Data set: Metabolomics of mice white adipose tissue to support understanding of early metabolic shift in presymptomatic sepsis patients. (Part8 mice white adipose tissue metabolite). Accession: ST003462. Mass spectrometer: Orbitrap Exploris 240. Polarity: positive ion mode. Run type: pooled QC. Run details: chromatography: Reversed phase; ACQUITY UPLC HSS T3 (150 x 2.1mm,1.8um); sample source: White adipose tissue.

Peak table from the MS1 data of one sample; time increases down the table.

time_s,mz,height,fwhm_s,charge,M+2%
528,901.534,4.1e5,3,-,-
528,210.668,3.6e5,3,-,-
528,530.284,3.5e5,3,-,-
528,509.389,3.3e5,3,-,-
528,498.257,3.1e5,3,-,-
528,368.425,2.1e5,7,-,-
528,102.128,1.7e5,83,-,-
529,412.336,7.7e5,3,-,-
529,807.623,7.1e5,3,-,-
529,843.768,7.0e5,3,-,-
529,316.321,6.5e5,3,-,-
529,868.656,6.0e5,3,-,-
529,499.264,5.5e5,3,-,-
529,107.588,5.2e5,3,-,-
529,426.322,2.7e5,3,-,-
529,115.075,1.4e5,37,-,-
529,267.172,5.3e5,7,-,-
529,635.151,3.7e5,5,-,-
529,603.213,2.3e5,5,-,-
530,349.259,7.4e5,3,-,-
531,366.285,8.5e5,3,-,-
531,387.214,5.5e5,3,-,-
531,310.201,3.0e5,3,-,-
531,239.070,2.4e5,3,-,-
531,392.285,1.6e5,5,-,-
531,228.232,1.2e5,13,-,-
532,248.258,5.7e5,3,-,-
532,380.300,3.1e5,3,-,-
532,351.099,2.4e5,3,-,-
532,344.186,2.4e5,3,-,-
532,328.215,1.5e5,3,-,-
532,123.055,1.1e5,12,-,-
532,267.195,1.0e5,13,-,-
532,265.216,5.2e5,3,-,-
532,195.102,5.0e5,4,-,-
532,177.091,2.2e5,3,-,-
532,282.279,1.1e5,4,-,-
532,227.127,1.1e5,4,-,-
532,165.091,9.0e4,8,-,-
532,139.112,8.7e4,3,-,-
533,269.248,5.5e5,5,-,-
533,223.097,3.9e5,4,-,-
533,297.242,1.4e5,20,-,-
533,361.327,1.4e5,11,-,-
533,565.353,1.2e5,5,-,-
533,200.128,9.4e4,3,-,-
534,332.292,2.9e5,7,-,-
534,309.119,2.6e5,4,-,-
534,445.276,1.7e5,4,-,-
534,326.146,1.0e5,4,-,-
534,251.128,9.7e4,3,-,-
535,378.249,2.6e5,3,-,-
535,374.327,1.7e5,3,-,-
535,226.141,1.1e5,13,-,-
535,327.264,1.1e5,3,-,-
535,654.259,8.4e4,7,-,-
535,195.174,7.6e4,3,-,-
535,383.204,7.9e5,3,1,-
535,129.055,5.9e5,4,-,-
535,203.128,4.3e5,5,-,-
535,360.324,4.3e5,14,-,-
535,281.173,4.0e5,3,-,-
535,186.120,2.7e5,3,-,-
535,143.070,2.5e5,4,-,-
535,111.044,1.9e5,3,-,-
535,168.919,1.0e5,14,-,-
535,134.959,1.0e5,9,-,-
535,84.044,9.3e4,7,-,-
535,294.920,8.2e4,4,-,-
536,299.079,6.7e5,3,-,-
536,299.062,6.3e5,4,-,-
536,149.045,5.1e5,3,-,-
536,411.094,4.2e5,3,-,-
536,181.071,4.0e5,3,-,-
536,163.061,3.4e5,3,-,-
536,224.063,2.8e5,3,-,-
536,406.138,2.7e5,3,-,-
536,420.154,2.2e5,3,-,-
536,281.051,2.2e5,3,-,-
536,225.061,2.1e5,3,-,-
536,322.952,1.0e5,12,-,-
536,699.266,8.1e4,9,-,-
537,682.290,5.6e5,13,1,-
537,131.961,1.2e5,12,-,-
537,548.452,1.0e5,9,-,-
537,97.065,1.0e5,19,-,-
537,548.504,9.8e4,11,-,-
537,144.065,9.1e4,9,-,-
537,557.348,7.5e4,6,-,-
537,217.068,1.1e5,10,-,-
537,136.989,7.5e4,5,-,-
538,227.201,3.0e5,11,-,-
538,241.216,2.2e5,6,-,-
538,281.209,2.1e5,3,-,-
538,146.081,1.1e5,11,-,-
538,682.490,1.1e5,12,-,-
538,98.096,9.7e4,9,-,-
538,221.154,9.6e4,3,-,-
538,236.072,8.8e4,11,-,-
538,193.159,8.3e4,7,-,-
538,188.128,7.2e4,6,-,-
539,233.211,6.0e5,3,-,-
539,181.049,4.9e5,3,-,-
539,317.115,4.2e5,3,-,-
539,359.290,3.5e5,3,-,-
539,310.201,1.8e5,3,-,-
539,330.210,1.8e5,9,-,-
539,209.190,1.4e5,12,-,-
539,120.102,1.2e5,14,-,-
539,335.165,1.1e5,5,-,-
539,600.698,8.8e4,5,-,-
539,332.331,3.1e5,3,-,-
539,381.297,2.9e5,11,-,-
539,207.174,1.7e5,17,-,-
539,413.266,8.7e4,10,-,-
540,129.055,3.7e5,4,-,-
540,250.178,1.4e5,12,-,-
540,513.322,1.2e5,10,-,-
540,123.092,9.7e4,11,-,-
540,153.091,9.6e4,19,-,-
540,193.143,7.5e4,8,-,-
541,399.235,6.2e5,5,1,-
541,217.143,3.2e5,9,-,-
541,277.237,2.8e5,4,-,-
541,269.211,1.5e5,14,-,-
541,415.210,1.3e5,3,-,-
541,258.279,1.2e5,3,-,-
541,181.122,1.1e5,14,-,-
541,175.090,9.1e4,11,-,-
541,485.811,6.3e5,3,-,-
541,503.822,3.4e5,2,-,-
542,293.209,2.2e5,4,-,-
542,226.217,1.1e5,4,-,-
542,565.567,8.4e4,5,-,-
543,183.174,2.4e5,5,-,-
543,659.481,2.3e5,16,2,-
543,298.877,1.3e5,22,-,-
543,275.222,7.0e5,4,-,-
543,415.247,2.7e5,6,-,-
543,135.080,2.1e5,4,-,-
543,125.096,8.8e4,22,-,-
543,364.834,8.8e4,18,-,-
544,292.285,7.0e5,4,-,-
544,275.258,6.1e5,4,-,-
544,355.215,3.1e5,3,-,-
544,316.321,2.3e5,3,-,-
544,399.179,1.9e5,3,-,-
544,385.136,1.6e5,72,-,-
544,396.241,1.5e5,5,-,-
544,332.860,1.2e5,8,-,-
544,267.268,9.9e4,20,-,-
545,719.492,7.7e5,3,1,-
545,392.281,7.2e5,5,-,-
545,406.297,3.4e5,5,-,-
545,422.348,1.3e5,4,-,-
545,432.280,1.3e5,25,-,-
545,313.957,1.2e5,23,-,-
545,100.112,1.1e5,23,-,-
545,225.132,1.1e5,20,-,-
545,565.354,1.0e5,10,-,-
545,357.244,6.0e5,5,-,-
545,397.237,5.6e5,6,1,-
545,375.255,3.8e5,5,-,-
545,131.070,2.2e5,5,-,-
545,411.253,2.1e5,4,-,-
545,394.317,1.8e5,3,-,-
545,141.091,1.2e5,25,-,-
545,193.122,9.1e4,7,-,-
546,538.145,1.8e5,3,-,-
546,248.901,1.3e5,25,-,-
546,366.865,1.0e5,22,-,-
547,321.167,7.6e5,4,-,-
547,521.327,1.5e5,18,-,-
547,263.889,1.3e5,21,-,-
547,253.143,1.3e5,10,-,-
547,299.258,1.3e5,7,-,-
547,146.081,9.7e4,9,-,-
547,297.082,8.4e5,5,-,-
547,299.062,3.3e5,4,-,-
547,592.128,2.9e5,3,-,-
547,298.082,1.8e5,3,-,-
548,886.290,2.6e5,10,-,-
548,746.772,2.5e5,18,-,-
548,163.112,2.1e5,8,-,-
548,344.303,1.5e5,3,-,-
548,85.065,1.2e5,5,-,-
549,363.320,7.3e5,3,1,-
549,421.323,6.8e5,3,1,-
549,281.247,1.3e5,24,-,-
549,361.327,9.6e4,6,-,-
549,72.044,8.5e4,5,-,-
549,219.174,1.3e5,9,-,-
549,181.122,1.0e5,5,-,-
549,189.978,9.2e4,6,-,-
550,709.534,1.3e5,5,-,-
550,660.487,1.3e5,16,-,-
550,264.253,1.1e5,5,-,-
551,247.227,8.1e5,8,1,-
551,572.437,1.8e5,5,-,-
551,834.332,1.8e5,8,-,-
